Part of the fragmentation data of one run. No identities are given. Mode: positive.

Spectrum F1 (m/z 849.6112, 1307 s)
mz, Relative intensity
831.338, 1
684.832, 2
588.329, 1
579.269, 100
567.221, 1
561.261, 16
543.254, 4
309.266, 1
291.306, 2

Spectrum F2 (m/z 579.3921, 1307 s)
mz, Relative intensity
562.202, 77
561.214, 100
560.676, 4
544.173, 32
543.167, 36
326.987, 1
310.173, 4
309.071, 15
292.093, 5
291.156, 10

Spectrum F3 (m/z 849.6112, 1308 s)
mz, Relative intensity
831.968, 1
820.433, 3
806.483, 3
639.244, 2
580.247, 100
579.313, 58
578.290, 3
562.220, 15
520.286, 2
475.288, 1
370.168, 2
326.902, 2
309.812, 3

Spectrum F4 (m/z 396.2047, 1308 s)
mz, Relative intensity
378.920, 73
378.407, 28
372.318, 80
364.940, 21
363.832, 60
358.198, 63
354.879, 77
346.935, 27
340.706, 100
336.984, 36
335.405, 60
333.239, 73
328.991, 25
322.132, 19
316.028, 15
315.317, 37
314.029, 23
301.142, 32
299.214, 17
297.221, 17
294.072, 82
289.069, 41
288.117, 19
283.149, 42
264.192, 15
246.201, 18
232.203, 27
215.873, 36
208.887, 16
189.834, 38
187.222, 32
185.240, 28
179.040, 18
153.122, 12
149.030, 23
128.025, 14

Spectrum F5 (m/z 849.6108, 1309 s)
mz, Relative intensity
834.051, 2
832.960, 3
815.034, 2
804.927, 8
794.832, 5
753.458, 18
723.202, 6
673.993, 10
655.420, 4
617.283, 2
597.210, 3
581.408, 100
580.841, 20
580.252, 68
579.343, 73
562.200, 26
544.467, 8
365.121, 2
341.173, 15
291.248, 5

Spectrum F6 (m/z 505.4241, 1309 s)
mz, Relative intensity
489.338, 52
488.435, 100
471.335, 44
470.417, 71
469.329, 4
453.431, 5
452.431, 7
436.363, 11
423.440, 12
422.385, 21
421.385, 4
409.277, 6
408.321, 12
404.343, 7
394.297, 4
391.379, 9
390.384, 20
389.305, 6
386.477, 6
379.459, 9
378.297, 14
377.341, 19
376.329, 31
375.330, 8
373.291, 4
372.324, 5
365.251, 6
364.303, 18
363.347, 11
362.323, 12
358.272, 5
351.282, 6
350.413, 7
280.173, 9
266.196, 5
265.222, 5

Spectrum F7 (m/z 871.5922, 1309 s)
mz, Relative intensity
853.696, 19
839.110, 7
835.883, 3
835.358, 2
825.305, 8
783.370, 2
730.622, 3
698.493, 11
625.110, 4
601.351, 100
583.314, 6
523.609, 3
511.671, 4
446.857, 3
432.453, 3

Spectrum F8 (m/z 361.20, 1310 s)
mz, Relative intensity
344.020, 3
343.085, 17
342.252, 6
338.079, 2
330.306, 6
329.193, 100
325.167, 5
315.380, 1
302.277, 4
301.137, 11
300.277, 5
289.139, 1
278.240, 1
273.169, 2
263.171, 2
252.730, 1
225.113, 1
193.015, 1
189.244, 1
176.902, 2
157.852, 1

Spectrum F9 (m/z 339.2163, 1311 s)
mz, Relative intensity
324.083, 1
321.171, 59
320.230, 100
311.280, 3
310.367, 1
307.181, 9
304.264, 1
295.064, 4
294.149, 2
292.977, 5
283.277, 3
281.235, 2
280.172, 2
279.280, 2
277.136, 1
267.052, 2
265.240, 4
263.072, 1
261.217, 3
259.266, 1
256.256, 9
254.315, 1
232.929, 6
227.008, 1
222.940, 1
219.148, 1
218.010, 1
210.048, 2
168.050, 1
166.987, 1
139.983, 3
134.974, 1
121.078, 2

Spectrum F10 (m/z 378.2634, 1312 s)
mz, Relative intensity
361.098, 43
360.191, 100
359.200, 33
346.259, 11
343.395, 36
336.913, 8
325.333, 35
320.345, 22
319.091, 54
314.885, 18
311.158, 9
307.290, 7
304.204, 9
303.209, 10
297.227, 5
291.280, 6
288.990, 11
261.103, 7
255.232, 6
248.184, 6
243.214, 8
233.209, 11
231.268, 14
229.137, 14
223.249, 13
215.128, 21
213.192, 8
211.086, 8
209.135, 9
203.015, 8
200.976, 6
195.118, 8
183.102, 5
177.155, 5
168.930, 5
144.962, 24

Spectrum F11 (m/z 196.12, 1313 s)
mz, Relative intensity
186.836, 100
183.782, 10
179.222, 24
178.029, 29
167.859, 26
166.002, 28
163.960, 2
161.212, 11
159.038, 61
154.963, 26
154.083, 17
151.929, 29
146.016, 32
145.117, 6
138.995, 20
136.899, 8
135.971, 8
133.163, 5
125.959, 2
123.130, 5
110.945, 5
107.982, 3
98.973, 7
96.942, 19
95.063, 8
93.003, 4
84.041, 7
82.969, 19

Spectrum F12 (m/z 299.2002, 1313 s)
mz, Relative intensity
282.208, 5
281.196, 100
271.115, 5
263.202, 39
257.158, 4
255.219, 2
253.245, 21
243.129, 3
241.072, 2
239.121, 17
229.180, 8
225.125, 13
221.188, 6
217.208, 4
215.146, 6
213.225, 9
211.096, 12
207.119, 7
201.088, 3
199.203, 12
197.193, 11
195.141, 2
189.116, 5
187.070, 6
185.185, 9
181.110, 3
179.051, 3
170.995, 12
167.014, 3
158.986, 4
157.117, 4
155.045, 3
147.075, 6
145.098, 3
131.053, 4
128.998, 4

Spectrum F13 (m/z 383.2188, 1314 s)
mz, Relative intensity
367.159, 2
365.828, 10
365.094, 75
355.094, 7
352.309, 5
351.034, 55
347.233, 7
344.947, 6
341.928, 3
338.266, 5
327.029, 4
323.160, 4
319.236, 2
315.120, 15
313.366, 3
309.313, 8
301.127, 72
297.231, 3
295.311, 2
285.183, 100
283.259, 6
277.988, 3
271.049, 51
243.278, 1
221.261, 3
216.081, 2
215.248, 6
213.001, 4
205.046, 2
200.114, 3
199.094, 3
197.057, 3
176.125, 1
170.893, 3
169.874, 2
120.864, 1

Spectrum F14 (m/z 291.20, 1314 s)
mz, Relative intensity
273.129, 100
258.971, 3
255.175, 16
250.124, 3
247.060, 3
245.113, 2
243.131, 3
237.269, 8
234.015, 7
233.152, 3
227.059, 7
221.053, 6
219.993, 3
219.093, 8
217.172, 9
213.031, 2
201.112, 3
195.066, 2
193.044, 2
191.010, 4
189.224, 6
183.194, 4
177.085, 4
174.919, 6
173.047, 3
168.997, 3
167.141, 2
163.049, 2
161.022, 4
157.095, 3
153.003, 2
150.978, 5
149.099, 3
146.916, 4
109.045, 4
105.055, 3

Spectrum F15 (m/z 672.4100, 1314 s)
mz, Relative intensity
664.042, 21
662.643, 39
654.987, 21
653.975, 26
653.211, 45
640.365, 17
639.300, 61
628.561, 31
627.000, 4
625.906, 29
623.227, 27
608.116, 9
592.955, 20
590.333, 4
561.362, 18
555.354, 29
546.678, 23
527.345, 35
518.000, 6
516.042, 21
493.000, 4
465.243, 22
432.322, 32
400.909, 100
399.280, 9
372.173, 39
359.281, 42
354.342, 23
331.172, 26
313.368, 17
252.127, 12
219.117, 8

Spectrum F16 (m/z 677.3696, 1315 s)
mz, Relative intensity
660.272, 2
659.189, 3
658.618, 1
642.057, 1
630.568, 1
575.080, 1
553.344, 1
516.160, 11
515.289, 100
489.532, 1
460.258, 2
425.260, 4
421.129, 2
407.148, 3
347.038, 2
295.227, 1
259.062, 3

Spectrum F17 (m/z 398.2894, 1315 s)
mz, Relative intensity
384.159, 4
380.424, 41
379.852, 7
368.287, 3
367.109, 2
364.051, 6
362.858, 51
362.351, 25
361.847, 20
356.089, 4
353.390, 14
346.992, 5
345.125, 3
339.186, 7
338.034, 5
336.694, 4
331.085, 75
326.381, 3
318.329, 6
313.181, 100
312.368, 8
299.182, 31
286.251, 5
281.065, 33
271.175, 8
265.138, 5
247.968, 2
213.043, 4
208.195, 2
201.167, 31
186.951, 6
181.175, 4
142.958, 2
135.094, 5
130.900, 6
121.027, 2

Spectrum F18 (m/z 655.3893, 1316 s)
mz, Relative intensity
637.051, 100
635.258, 35
619.475, 15
617.308, 20
609.258, 18
608.705, 6
606.583, 3
602.170, 19
596.363, 10
591.381, 51
569.137, 17
549.232, 15
545.373, 44
534.980, 47
530.673, 12
527.150, 20
519.706, 6
475.009, 12
453.000, 4
411.833, 3
405.274, 39
397.134, 29
389.250, 3
385.034, 24
383.127, 8
382.293, 10
377.250, 2
373.028, 13
367.252, 29
356.970, 8
355.167, 4
308.279, 9
278.005, 10
224.869, 8
222.133, 6

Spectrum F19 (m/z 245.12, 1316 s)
mz, Relative intensity
235.996, 1
232.754, 1
227.062, 26
226.195, 1
217.201, 5
209.146, 5
203.864, 1
199.103, 4
190.992, 1
187.143, 10
185.110, 6
180.972, 2
179.091, 2
175.009, 2
171.021, 2
162.995, 3
143.115, 2
135.100, 1
129.090, 1
108.949, 100

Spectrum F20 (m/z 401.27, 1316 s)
mz, Relative intensity
383.189, 39
379.912, 4
373.113, 5
364.977, 3
359.294, 5
339.035, 3
331.210, 4
327.275, 11
316.717, 4
315.260, 3
309.184, 100
306.361, 3
291.155, 52
285.297, 3
281.152, 18
267.226, 27
265.245, 5
263.283, 3
253.111, 4
249.161, 8
239.212, 6
229.188, 3
226.980, 3
225.113, 7
221.128, 4
212.993, 10
211.106, 7
209.085, 3
207.184, 9
197.045, 6
194.999, 4
187.072, 4
184.975, 6
183.153, 3
169.152, 3
167.215, 3

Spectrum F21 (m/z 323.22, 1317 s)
mz, Relative intensity
306.058, 2
305.257, 81
291.103, 6
287.150, 4
281.139, 4
276.996, 3
269.036, 2
268.230, 6
267.252, 1
263.258, 2
255.125, 1
249.169, 10
231.115, 100
226.957, 3
225.097, 2
221.155, 3
215.154, 4
213.111, 56
211.088, 1
209.053, 3
203.204, 15
189.161, 7
185.151, 5
173.161, 3
151.077, 4
149.068, 2
147.087, 15
145.037, 8
135.096, 6
133.075, 21
131.114, 3
129.039, 5
121.033, 7
119.058, 6
117.041, 1
105.042, 1

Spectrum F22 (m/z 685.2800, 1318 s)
mz, Relative intensity
667.203, 100
661.445, 22
649.363, 7
638.724, 7
635.676, 35
631.053, 6
627.343, 20
623.364, 7
621.369, 15
611.333, 2
603.561, 19
597.412, 14
591.750, 3
576.532, 10
563.664, 13
558.244, 23
546.731, 42
531.295, 33
526.460, 11
515.444, 17
512.803, 9
508.500, 25
485.255, 14
470.004, 22
442.240, 27
431.278, 9
415.168, 27
414.468, 7
401.167, 2
363.031, 13
337.208, 6
299.210, 8
290.288, 13
243.196, 19

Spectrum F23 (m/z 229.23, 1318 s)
mz, Relative intensity
220.053, 4
211.033, 17
201.031, 2
197.077, 4
187.932, 2
187.131, 4
173.153, 1
161.179, 1
155.969, 15
155.162, 2
150.906, 14
147.009, 2
130.021, 100
123.059, 1
104.918, 2
100.027, 2

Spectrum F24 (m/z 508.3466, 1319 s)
mz, Relative intensity
490.844, 10
490.216, 29
489.373, 50
480.991, 4
473.300, 78
471.534, 41
465.763, 13
453.394, 9
452.248, 7
451.084, 5
439.160, 5
426.203, 13
414.950, 4
410.106, 7
402.683, 10
395.270, 16
391.266, 5
390.072, 6
381.034, 5
378.400, 9
376.260, 6
370.291, 6
359.234, 13
351.197, 6
347.821, 11
347.169, 100
346.090, 7
329.219, 38
311.289, 15
309.141, 5
305.077, 7
251.935, 5
230.065, 5
219.180, 5
218.016, 11
209.065, 6

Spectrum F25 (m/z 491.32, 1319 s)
mz, Relative intensity
474.072, 33
473.264, 85
472.448, 4
464.324, 24
459.417, 2
455.504, 20
450.309, 4
447.025, 5
435.483, 11
433.417, 7
431.241, 9
422.006, 43
421.385, 4
417.365, 15
411.009, 10
410.282, 6
409.284, 44
406.076, 8
394.716, 5
380.202, 4
379.132, 5
373.411, 7
371.407, 19
334.950, 4
330.173, 100
317.198, 6
316.257, 8
299.083, 1
287.083, 2
237.250, 2
221.040, 3

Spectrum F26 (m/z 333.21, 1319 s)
mz, Relative intensity
315.193, 100
301.251, 4
297.216, 47
291.331, 3
287.219, 8
283.226, 3
279.137, 10
269.220, 5
261.075, 6
255.191, 4
251.234, 6
249.143, 7
242.941, 3
235.150, 5
233.210, 4
231.122, 3
227.217, 3
223.164, 3
221.081, 3
219.248, 3
217.041, 3
203.127, 3
199.144, 4
197.125, 4
195.125, 9
188.989, 5
187.156, 5
185.133, 7
177.096, 3
174.975, 3
172.937, 5
171.103, 4
155.009, 10
143.143, 3
128.939, 4
117.102, 5

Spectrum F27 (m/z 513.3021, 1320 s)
mz, Relative intensity
508.992, 9
505.203, 13
504.350, 18
495.332, 56
483.885, 4
483.201, 8
477.018, 100
468.406, 7
467.032, 29
448.142, 14
441.443, 5
436.201, 9
431.207, 23
415.786, 6
403.953, 6
402.280, 6
383.360, 25
377.295, 17
365.233, 16
363.151, 8
357.172, 9
352.283, 31
345.920, 13
333.331, 50
328.868, 7
327.332, 15
316.298, 26
311.297, 30
305.144, 14
291.213, 14
282.944, 5
273.032, 5
259.063, 46
227.234, 9
203.026, 78
185.151, 9

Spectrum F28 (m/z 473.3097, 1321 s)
mz, Relative intensity
455.145, 55
454.203, 2
437.224, 22
419.297, 38
413.263, 3
407.297, 2
401.370, 5
391.447, 4
383.327, 3
381.287, 6
363.228, 7
355.360, 2
353.155, 4
345.186, 14
339.280, 3
337.214, 3
329.259, 4
327.152, 7
321.128, 4
319.248, 2
317.239, 3
311.216, 100
309.020, 5
307.191, 5
303.258, 3
277.211, 2
255.188, 3
251.237, 2
249.075, 3
237.144, 12
235.202, 2
229.284, 2
219.227, 8
217.259, 4
205.130, 2
201.039, 4

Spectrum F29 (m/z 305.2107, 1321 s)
mz, Relative intensity
287.127, 25
277.080, 3
273.069, 6
269.086, 3
249.100, 4
231.103, 39
215.231, 11
213.138, 100
211.218, 4
203.211, 6
199.136, 9
189.108, 7
187.166, 7
185.095, 10
175.097, 3
171.080, 18
159.002, 5
156.956, 9
154.936, 4
151.003, 9
149.197, 6
147.102, 17
144.962, 12
142.952, 6
135.102, 10
133.026, 24
131.018, 23
128.954, 6
120.913, 12
119.147, 6
116.916, 6
106.960, 5
105.017, 13
94.888, 3
92.911, 8
90.941, 18

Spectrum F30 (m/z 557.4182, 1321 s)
mz, Relative intensity
539.544, 100
538.837, 15
530.055, 10
515.287, 15
511.335, 8
510.677, 8
500.266, 7
496.368, 7
493.347, 8
483.408, 7
465.230, 54
457.380, 11
455.339, 10
448.889, 11
440.753, 15
429.266, 23
415.500, 8
385.152, 32
361.341, 24
347.289, 19
321.228, 14
315.223, 9
313.152, 7
311.293, 9
307.362, 10
305.279, 89
303.069, 11
299.270, 9
297.329, 9
287.299, 18
247.256, 12
235.298, 27
217.107, 37
211.155, 10
195.116, 7
185.167, 15

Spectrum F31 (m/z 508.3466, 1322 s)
mz, Relative intensity
492.042, 66
491.294, 100
490.601, 10
486.385, 11
479.157, 19
477.779, 5
477.034, 9
474.687, 9
474.173, 100
472.872, 4
463.309, 61
450.753, 16
423.141, 4
422.247, 22
411.459, 8
409.224, 4
393.365, 10
382.036, 8
377.323, 19
373.302, 12
371.124, 8
347.755, 64
347.097, 59
342.382, 4
330.677, 17
330.118, 65
328.793, 15
323.363, 4
306.061, 8
282.695, 6
265.121, 7
263.780, 7
229.140, 3
219.054, 11
202.873, 8
175.073, 7

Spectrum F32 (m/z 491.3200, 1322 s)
mz, Relative intensity
486.865, 17
483.913, 44
483.277, 60
475.005, 40
474.161, 100
462.359, 8
457.277, 14
446.914, 56
446.121, 11
434.038, 6
433.140, 9
432.261, 25
430.865, 12
424.712, 9
418.974, 25
417.859, 12
407.358, 58
394.391, 26
393.272, 52
391.382, 36
373.821, 16
371.206, 16
365.166, 19
358.280, 44
351.208, 7
344.837, 62
336.104, 34
329.253, 13
325.140, 32
281.081, 19
273.239, 24
265.980, 27
228.910, 17
195.935, 58
184.211, 16
164.138, 6

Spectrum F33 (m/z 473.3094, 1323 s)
mz, Relative intensity
456.278, 15
455.275, 59
438.251, 7
437.239, 33
420.263, 12
419.280, 29
401.386, 5
395.071, 3
383.243, 4
381.125, 6
365.322, 3
363.105, 4
354.186, 2
353.291, 6
346.280, 5
345.170, 12
341.409, 2
339.328, 3
328.326, 4
327.139, 6
321.242, 2
317.298, 4
312.231, 23
311.209, 100
310.300, 2
309.317, 3
279.191, 4
265.206, 2
263.247, 2
255.951, 2
255.312, 2
249.238, 3
237.217, 10
220.119, 3
200.942, 3
183.071, 4

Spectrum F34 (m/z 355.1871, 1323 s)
mz, Relative intensity
345.897, 5
341.074, 5
340.263, 8
338.192, 12
337.159, 100
332.152, 3
331.147, 6
327.390, 18
319.799, 4
319.205, 29
314.297, 9
313.795, 5
313.089, 22
309.219, 27
302.211, 4
301.173, 14
296.956, 3
281.198, 5
280.026, 4
279.322, 4
274.264, 3
271.125, 10
265.812, 5
264.197, 3
263.152, 3
259.059, 29
251.056, 3
245.986, 3
230.242, 5
216.876, 7
176.063, 8
174.999, 70
163.091, 4
144.968, 6
103.913, 12
102.962, 37

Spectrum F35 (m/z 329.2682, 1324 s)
mz, Relative intensity
312.156, 6
311.225, 100
301.173, 2
298.953, 2
297.051, 17
293.229, 5
279.150, 11
263.238, 14
261.260, 2
257.140, 3
255.005, 44
253.004, 2
239.172, 3
237.091, 84
231.080, 3
221.111, 4
219.062, 32
215.239, 2
213.027, 2
209.061, 2
195.068, 4
193.155, 2
187.008, 2
185.134, 2
182.977, 2
181.177, 2
175.061, 2
171.074, 2
163.140, 2
156.981, 4
149.053, 4
135.005, 4
131.129, 2
129.033, 5
123.098, 5
121.056, 1

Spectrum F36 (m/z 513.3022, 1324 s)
mz, Relative intensity
496.607, 9
496.012, 100
491.520, 48
478.735, 26
478.112, 9
472.961, 6
471.462, 38
468.153, 15
445.870, 12
442.148, 16
434.416, 22
414.956, 5
414.116, 10
383.784, 10
378.087, 13
358.402, 16
356.372, 4
351.302, 28
334.078, 10
323.108, 64
309.243, 12
304.667, 3
279.275, 9
272.343, 21
260.162, 61
259.060, 8
252.154, 19
204.868, 7
204.000, 2
203.136, 78
186.016, 14
184.925, 20

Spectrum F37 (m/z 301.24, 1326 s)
mz, Relative intensity
284.213, 4
283.067, 100
273.234, 4
272.117, 3
268.990, 69
265.250, 24
259.217, 9
255.141, 8
251.125, 26
247.241, 2
241.038, 5
239.086, 3
231.222, 2
227.249, 2
216.979, 3
214.960, 3
209.132, 4
200.987, 5
199.000, 8
197.207, 3
195.050, 3
187.042, 4
185.134, 4
181.166, 2
173.019, 45
169.176, 2
163.119, 2
159.098, 7
145.125, 6
140.892, 7
134.956, 2
131.080, 2
122.986, 2
116.882, 3
109.048, 2
95.064, 2

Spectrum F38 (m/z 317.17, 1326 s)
mz, Relative intensity
317.171, 18
299.098, 100
285.136, 5
281.237, 31
273.151, 2
271.198, 11
266.987, 2
263.252, 11
260.956, 2
257.179, 2
253.216, 5
246.882, 3
245.055, 3
243.130, 3
239.216, 3
229.013, 5
227.147, 4
225.224, 5
219.105, 2
215.036, 5
209.176, 2
207.165, 3
205.239, 6
201.121, 2
199.247, 2
197.176, 2
195.226, 3
189.171, 3
185.185, 5
183.182, 4
175.214, 3
173.077, 2
171.161, 6
169.045, 2
162.950, 2
160.987, 2

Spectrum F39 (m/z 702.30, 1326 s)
mz, Relative intensity
685.015, 77
683.446, 37
669.333, 5
666.336, 37
664.459, 21
655.967, 62
616.584, 92
614.052, 18
604.842, 74
585.371, 17
542.201, 18
530.479, 100
529.310, 47
525.194, 28
457.396, 68
451.534, 23
441.945, 40
414.310, 42
406.862, 43
363.232, 86
341.339, 32
329.359, 26
321.236, 58
278.052, 63
271.955, 11
261.083, 7

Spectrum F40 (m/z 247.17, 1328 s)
mz, Relative intensity
229.119, 100
227.201, 3
226.036, 5
219.072, 4
215.002, 7
211.123, 57
202.898, 4
200.983, 46
191.233, 3
187.065, 29
185.194, 17
183.020, 8
181.077, 5
175.038, 3
173.098, 8
171.213, 3
169.080, 8
167.140, 2
165.101, 4
163.061, 3
161.177, 3
155.001, 2
148.994, 4
147.148, 7
145.053, 52
143.094, 10
141.047, 4
135.037, 3
133.010, 16
131.092, 9
129.059, 5
124.103, 6
118.985, 2
116.931, 3
104.972, 2
90.994, 5

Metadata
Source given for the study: sea water
Acquired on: TSQ Vantage (Thermo Scientific)
Setting: coastal bay, surface water
Method: reverse phase LC, TSQ Vantage SRM, ESI
Material: surface seawater
Dataset: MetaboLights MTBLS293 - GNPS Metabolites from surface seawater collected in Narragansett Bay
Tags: sea water
Accession: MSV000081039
